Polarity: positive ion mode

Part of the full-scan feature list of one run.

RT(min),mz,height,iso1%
15.10,626.664,1.3e1,-
15.10,537.184,7.1e0,-
15.11,138.981,4.1e1,-
15.11,480.455,2.6e1,-
15.11,607.607,2.5e1,-
15.11,494.819,2.1e1,-
15.11,676.680,2.0e1,-
15.11,702.695,1.7e1,-
15.11,103.955,1.5e1,-
15.11,441.329,1.1e1,-
15.12,156.996,2.7e1,-
15.12,644.619,2.5e1,-
15.12,167.990,1.8e1,-
15.12,605.600,1.6e1,-
15.12,687.644,9.1e0,-
15.12,217.888,8.1e0,-
15.13,145.957,5.9e1,-
15.13,548.527,3.8e1,-
15.13,539.206,3.8e1,32
15.13,540.561,2.6e1,-
15.13,589.548,1.9e1,-
15.13,147.954,1.6e1,-
15.13,653.701,1.4e1,-
15.13,380.348,1.0e1,-
15.14,182.967,5.9e1,-
15.14,142.995,4.6e1,-
15.14,536.525,4.2e1,-
15.14,578.562,3.8e1,-
15.14,466.436,1.5e1,-
15.15,186.983,6.0e1,-
15.15,505.261,5.4e1,-
15.15,538.542,4.5e1,-
15.15,608.614,4.2e1,-
15.15,241.890,2.9e1,-
15.15,730.724,8.1e0,-
15.15,115.968,6.0e1,-
15.15,541.206,4.5e1,-
15.15,510.512,3.8e1,-
15.15,563.535,1.9e1,-
15.15,357.269,1.3e1,-
15.15,161.974,8.1e0,-
15.16,101.011,4.8e1,-
15.16,634.640,3.3e1,-
15.16,588.563,2.8e1,-
15.16,618.604,2.7e1,-
15.16,146.981,2.7e1,-
15.16,286.906,2.4e1,-
15.16,579.564,2.0e1,-
15.16,101.968,1.7e1,-
15.16,424.374,1.6e1,-
15.17,182.964,5.8e1,-
15.17,552.561,3.5e1,-
15.17,117.963,2.8e1,-
15.17,338.343,2.5e1,-
15.17,663.663,2.4e1,-
15.17,600.534,2.2e1,-
15.17,485.289,2.0e1,-
15.17,479.427,1.1e1,-
15.18,145.960,5.9e1,-
15.18,560.512,3.1e1,-
15.18,593.585,2.4e1,-
15.18,436.379,1.5e1,-
15.19,566.577,4.4e1,52
15.19,562.545,4.4e1,-
15.19,540.549,3.0e1,-
15.19,682.641,1.1e1,-
15.19,124.962,1.0e1,-
15.20,646.632,3.5e1,-
15.20,512.512,2.9e1,-
15.20,591.574,2.9e1,-
15.20,114.017,2.7e1,-
15.20,528.555,1.3e1,-
15.20,487.372,9.1e0,-
15.20,590.561,3.4e1,-
15.20,576.545,3.4e1,-
15.20,541.215,3.3e1,-
15.20,286.913,2.5e1,-
15.20,549.520,2.2e1,-
15.20,484.484,2.2e1,-
15.20,525.515,1.8e1,-
15.20,712.634,1.2e1,-
15.21,165.993,4.9e1,-
15.21,447.257,3.9e1,-
15.21,512.527,3.2e1,-
15.21,498.494,2.4e1,-
15.21,602.579,2.3e1,-
15.21,302.896,1.5e1,-
15.21,484.379,9.7e0,-
15.21,699.669,8.1e0,-
15.22,101.509,5.3e1,-
15.22,284.916,5.0e1,-
15.22,566.567,3.9e1,-
15.22,533.485,1.7e1,-
15.22,547.509,1.7e1,-
15.22,927.265,1.2e1,-
15.23,522.513,4.8e1,-
15.23,534.506,4.3e1,52
15.23,138.982,4.3e1,-
15.23,110.020,3.0e1,-
15.23,466.433,2.0e1,-
